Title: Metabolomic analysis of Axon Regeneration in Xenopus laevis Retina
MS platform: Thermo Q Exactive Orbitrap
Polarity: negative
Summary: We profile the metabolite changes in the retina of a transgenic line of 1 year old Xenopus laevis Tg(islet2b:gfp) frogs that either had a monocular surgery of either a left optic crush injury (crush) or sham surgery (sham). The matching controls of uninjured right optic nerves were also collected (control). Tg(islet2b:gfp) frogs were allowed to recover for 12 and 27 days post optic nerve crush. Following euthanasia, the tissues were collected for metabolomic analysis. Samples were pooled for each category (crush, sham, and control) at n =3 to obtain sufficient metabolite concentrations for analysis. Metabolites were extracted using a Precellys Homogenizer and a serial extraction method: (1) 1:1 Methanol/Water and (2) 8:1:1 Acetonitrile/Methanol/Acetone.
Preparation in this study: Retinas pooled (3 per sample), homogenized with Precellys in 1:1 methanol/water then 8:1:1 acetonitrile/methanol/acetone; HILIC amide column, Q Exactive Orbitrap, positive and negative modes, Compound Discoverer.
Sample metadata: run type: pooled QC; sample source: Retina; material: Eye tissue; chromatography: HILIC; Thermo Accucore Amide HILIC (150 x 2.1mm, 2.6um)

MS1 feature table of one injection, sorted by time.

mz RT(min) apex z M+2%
188.0154 4.23 1.0e4 - -
110.8980 4.23 9.8e3 - -
530.3024 4.23 9.1e3 - -
83.9741 4.23 7.0e3 - -
195.7927 4.23 6.6e3 - -
195.8261 4.23 6.4e3 - -
87.7149 4.23 5.9e3 - -
135.9119 4.23 4.6e3 - -
180.8992 4.30 8.2e4 - -
195.8157 4.30 7.7e4 - -
138.8593 4.30 6.6e4 - -
92.9269 4.30 6.3e4 - -
223.8495 4.30 5.6e4 - -
172.0835 4.30 5.6e4 - -
199.8103 4.30 5.0e4 - -
102.9558 4.30 4.9e4 - -
94.9240 4.30 4.2e4 - -
195.8170 4.30 4.0e4 - -
181.8369 4.30 3.8e4 - -
195.8184 4.30 2.9e4 - -
215.8684 4.30 2.9e4 - -
208.0592 4.30 2.4e4 - -
197.8816 4.30 2.2e4 - -
197.7778 4.30 2.0e4 - -
197.8184 4.30 1.9e4 - -
217.8599 4.30 1.9e4 - -
251.1152 4.30 1.8e4 - -
195.7820 4.30 1.7e4 - -
96.9590 4.30 1.6e4 - -
125.8716 4.30 1.5e4 - -
300.0964 4.30 1.5e4 - -
223.0836 4.30 1.5e4 - -
879.1753 4.30 1.4e4 - -
172.1473 4.30 1.3e4 - -
112.9823 4.30 1.2e4 - -
172.0635 4.30 1.2e4 - -
195.8000 4.30 1.2e4 - -
183.8341 4.30 1.1e4 - -
197.7964 4.30 1.1e4 - -
172.0951 4.30 1.1e4 - -
422.2304 4.30 9.7e3 - -
197.8335 4.30 9.7e3 - -
138.0188 4.30 7.6e3 - -
87.7218 4.30 6.0e3 - -
142.8958 4.30 5.3e3 - -
898.3380 4.32 1.0e4 - -
174.0452 4.37 7.8e4 - -
199.7998 4.37 7.0e4 - -
92.9269 4.37 6.3e4 - -
125.8981 4.37 6.0e4 - -
177.8442 4.37 5.8e4 - -
179.8415 4.37 5.4e4 - -
223.8494 4.37 5.4e4 - -
194.1030 4.37 5.3e4 - -
203.8441 4.37 5.2e4 - -
156.0559 4.37 4.8e4 - -
176.0423 4.37 4.7e4 - -
184.0741 4.37 4.5e4 - -
209.0614 4.37 4.3e4 - -
224.0772 4.37 4.0e4 - -
246.1250 4.37 3.8e4 - -
135.9701 4.37 3.7e4 - -
161.8491 4.37 3.7e4 - -
231.9316 4.37 3.5e4 - -
182.8962 4.37 3.4e4 - -
252.1089 4.37 3.3e4 - -
215.8683 4.37 3.1e4 - -
127.8963 4.37 3.1e4 - -
163.8463 4.37 3.0e4 - -
211.8306 4.37 2.9e4 - -
179.8398 4.37 2.9e4 - -
305.9636 4.37 2.6e4 - -
386.0750 4.37 2.5e4 - -
180.9725 4.37 2.5e4 - -
139.0010 4.37 2.5e4 - -
258.8193 4.37 2.4e4 - -
220.8142 4.37 2.4e4 - -
253.8271 4.37 2.3e4 - -
314.1127 4.37 2.2e4 - -
89.0232 4.37 2.2e4 - -
108.9009 4.37 2.1e4 - -
384.1612 4.37 2.1e4 - -
256.8222 4.37 2.1e4 - -
211.0585 4.37 1.9e4 - -
88.0028 4.37 1.8e4 - -
307.9611 4.37 1.8e4 - -
189.8575 4.37 1.8e4 - -
206.8399 4.37 1.7e4 - -
94.9894 4.37 1.7e4 - -
336.0782 4.37 1.7e4 - -
181.8993 4.37 1.7e4 - -
293.0897 4.37 1.7e4 - -
345.1839 4.37 1.6e4 - -
116.0029 4.37 1.6e4 - -
153.9915 4.37 1.5e4 - -
110.9990 4.37 1.5e4 - -
72.9419 4.37 1.4e4 - -
218.8170 4.37 1.4e4 - -
128.9320 4.37 1.4e4 - -
118.0037 4.37 1.4e4 - -
